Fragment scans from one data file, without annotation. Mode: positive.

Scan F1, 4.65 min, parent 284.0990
{269.9755, 999}
{268.9795, 218}
{99.2980, 186}

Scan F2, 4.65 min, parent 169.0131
{169.0139, 999}
{126.0310, 516}
{111.0441, 276}
{85.0290, 261}

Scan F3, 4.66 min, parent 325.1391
{85.0293, 999}
{290.2756, 850}

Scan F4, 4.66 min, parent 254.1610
{167.1179, 999}
{98.0600, 551}

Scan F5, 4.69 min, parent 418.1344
{81.0339, 999}
{132.0449, 574}
{65.1405, 511}

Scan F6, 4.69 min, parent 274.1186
{197.0440, 999}
{94.0645, 708}
{172.0594, 608}

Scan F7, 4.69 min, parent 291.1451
{232.0968, 999}
{72.0814, 328}

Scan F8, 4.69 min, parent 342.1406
{180.0620, 999}

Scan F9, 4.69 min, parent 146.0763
{117.0577, 999}

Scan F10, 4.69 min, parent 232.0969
{178.0498, 999}
{108.0448, 120}

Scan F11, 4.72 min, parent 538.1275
{231.0433, 999}
{130.0498, 466}
{177.0159, 120}
{63.1902, 89}

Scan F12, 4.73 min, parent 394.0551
{144.9582, 999}
{55.9350, 539}
{81.0340, 269}

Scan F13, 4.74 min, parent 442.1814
{263.1035, 999}
{116.0493, 756}
{262.0650, 386}
{72.0433, 312}

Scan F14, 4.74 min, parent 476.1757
{122.0603, 999}
{168.0489, 250}

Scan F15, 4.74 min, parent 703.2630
{216.9648, 999}
{158.9416, 769}
{62.5708, 581}

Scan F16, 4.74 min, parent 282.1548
{73.0473, 999}
{218.2067, 518}

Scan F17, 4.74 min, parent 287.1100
{76.9797, 999}
{132.8761, 940}
{54.4358, 852}

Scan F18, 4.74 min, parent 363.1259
{104.5302, 999}
{71.8794, 978}

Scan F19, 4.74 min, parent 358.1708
{271.9772, 999}
{181.0769, 387}

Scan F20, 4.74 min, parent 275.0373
{257.0266, 999}
{84.0813, 190}
{215.0159, 138}

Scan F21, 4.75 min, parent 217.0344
{145.1034, 999}

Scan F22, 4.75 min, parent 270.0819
{218.6321, 999}
{161.0434, 517}
{55.9349, 499}

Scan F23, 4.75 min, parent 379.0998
{216.2715, 999}
{216.2473, 834}
{258.6779, 444}
{215.6792, 440}
{223.7512, 424}
{216.7363, 402}

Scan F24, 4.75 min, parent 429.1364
{293.6621, 999}

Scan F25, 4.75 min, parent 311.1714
{251.1408, 999}
{224.8123, 674}
{55.9657, 587}
{84.0809, 567}

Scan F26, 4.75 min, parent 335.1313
{144.9585, 999}
{84.0814, 652}

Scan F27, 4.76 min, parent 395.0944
{132.9582, 999}
{186.9690, 551}
{111.8375, 253}

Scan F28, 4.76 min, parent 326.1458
{105.2653, 999}
{177.2359, 981}

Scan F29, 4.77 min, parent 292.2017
{204.1018, 999}
{112.1122, 906}
{146.1646, 555}
{60.0448, 458}
{188.0917, 356}

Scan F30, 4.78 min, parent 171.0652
{121.0400, 999}
{55.0550, 573}
{156.0937, 268}
{94.2782, 179}

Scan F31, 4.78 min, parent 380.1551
{91.0546, 999}
{70.0656, 532}
{137.0596, 519}
{68.3099, 518}

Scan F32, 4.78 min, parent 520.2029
{184.0971, 999}
{164.0707, 930}
{57.0341, 664}
{148.3754, 351}

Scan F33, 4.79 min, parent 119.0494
{83.9790, 999}

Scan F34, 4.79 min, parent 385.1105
{203.0526, 999}

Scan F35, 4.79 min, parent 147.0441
{78.9333, 999}
{82.5978, 968}
{90.0100, 880}

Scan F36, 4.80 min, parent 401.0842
{221.1560, 999}
{134.0408, 654}
{54.5715, 646}

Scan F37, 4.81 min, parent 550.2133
{146.0601, 999}
{192.0653, 314}
{140.0166, 138}
{85.0400, 101}

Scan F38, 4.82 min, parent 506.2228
{78.7810, 999}

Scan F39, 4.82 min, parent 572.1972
{164.0707, 999}
{120.0810, 229}

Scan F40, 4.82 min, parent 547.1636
{203.0525, 999}
{185.0421, 188}
{70.0654, 72}
{313.1134, 67}

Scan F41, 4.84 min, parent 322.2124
{129.1389, 999}
{89.0391, 919}
{70.0657, 694}
{234.1124, 509}
{160.0761, 367}

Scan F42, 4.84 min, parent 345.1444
{236.1074, 999}
{191.0859, 629}
{265.0858, 583}
{167.0860, 570}
{210.9695, 313}
{119.0491, 312}

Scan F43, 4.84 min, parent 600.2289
{120.0811, 999}
{210.0753, 538}
{83.7729, 75}

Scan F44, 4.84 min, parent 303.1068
{81.0340, 999}
{57.0342, 769}
{103.0398, 566}
{139.0396, 542}

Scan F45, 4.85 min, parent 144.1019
{67.1605, 999}

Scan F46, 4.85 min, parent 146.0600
{117.0577, 999}

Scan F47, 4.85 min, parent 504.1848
{355.1129, 999}
{84.0814, 851}
{51.8649, 728}

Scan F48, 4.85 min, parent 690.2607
{206.8216, 999}
{99.5596, 827}

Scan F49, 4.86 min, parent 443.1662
{171.0915, 999}
{245.0915, 891}
{122.0711, 867}
{97.0285, 600}
{81.0341, 353}

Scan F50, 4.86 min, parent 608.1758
{74.0065, 999}
{197.0271, 285}
{129.0660, 228}
{231.0432, 189}
{97.0286, 155}
{83.0609, 124}
{156.0654, 92}
{66.0456, 58}

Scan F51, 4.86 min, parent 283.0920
{86.0607, 999}
{266.0656, 424}
{162.0549, 131}
{215.0671, 90}
{148.0393, 89}
{180.0652, 81}
{206.0447, 80}
{126.0547, 67}
{251.0663, 61}

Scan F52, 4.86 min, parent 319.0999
{203.0529, 999}
{70.0658, 282}
{104.1265, 280}

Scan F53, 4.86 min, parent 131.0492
{95.0495, 999}

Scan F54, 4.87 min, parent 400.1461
{232.0823, 999}
{112.3086, 733}

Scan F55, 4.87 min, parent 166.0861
{120.0810, 999}

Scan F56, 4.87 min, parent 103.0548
{95.0496, 999}
{77.0392, 440}

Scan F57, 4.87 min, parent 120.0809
{56.3489, 999}

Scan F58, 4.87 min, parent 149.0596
{79.0548, 999}
{63.4459, 122}

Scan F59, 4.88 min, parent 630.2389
{215.4488, 999}

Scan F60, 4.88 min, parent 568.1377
{177.0334, 999}
{140.0165, 228}
{70.0659, 218}

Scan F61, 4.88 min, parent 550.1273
{177.0328, 999}
{231.0433, 633}
{130.0496, 321}
{136.0393, 261}
{84.0448, 168}
{76.0398, 108}
{168.0116, 103}
{164.0705, 102}
{120.0808, 102}
{211.0714, 86}
{96.0447, 73}

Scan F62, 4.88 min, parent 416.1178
{69.0340, 999}
{109.0285, 993}
{99.0447, 434}
{145.0491, 410}
{168.0493, 401}
{53.0392, 267}

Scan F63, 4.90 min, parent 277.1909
{57.0706, 999}
{133.0886, 370}
{69.0707, 338}
{231.0636, 264}

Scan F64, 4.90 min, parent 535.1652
{217.2690, 999}
{191.7725, 507}
{90.4598, 487}

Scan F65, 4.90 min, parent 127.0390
{87.6151, 999}
{93.8101, 978}
{86.8286, 940}

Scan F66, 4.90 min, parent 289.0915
{69.0341, 999}
{115.9896, 700}
{205.7960, 692}

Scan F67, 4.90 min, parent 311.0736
{70.0657, 999}
{127.2957, 822}

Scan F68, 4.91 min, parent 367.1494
{146.0600, 999}
{70.0657, 198}
{188.0524, 147}
{132.0811, 103}

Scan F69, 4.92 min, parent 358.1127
{91.0580, 999}
{151.0392, 912}
{122.0603, 317}
{60.0449, 222}
{136.0621, 220}
{271.9747, 214}

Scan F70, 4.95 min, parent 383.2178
{84.0813, 999}
{214.9715, 83}
{70.0657, 77}

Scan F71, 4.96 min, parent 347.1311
{71.5940, 999}

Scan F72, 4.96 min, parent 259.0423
{59.0317, 999}
{91.0576, 473}
{241.0486, 379}
{171.0801, 179}
{119.0889, 162}

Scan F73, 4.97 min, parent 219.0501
{103.0394, 999}
{71.0134, 683}
{131.0342, 232}
{55.0186, 85}
{149.0963, 74}

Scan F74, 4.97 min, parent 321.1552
{190.0497, 999}
{70.0657, 647}
{259.1075, 421}
{189.0415, 359}
{147.0448, 347}
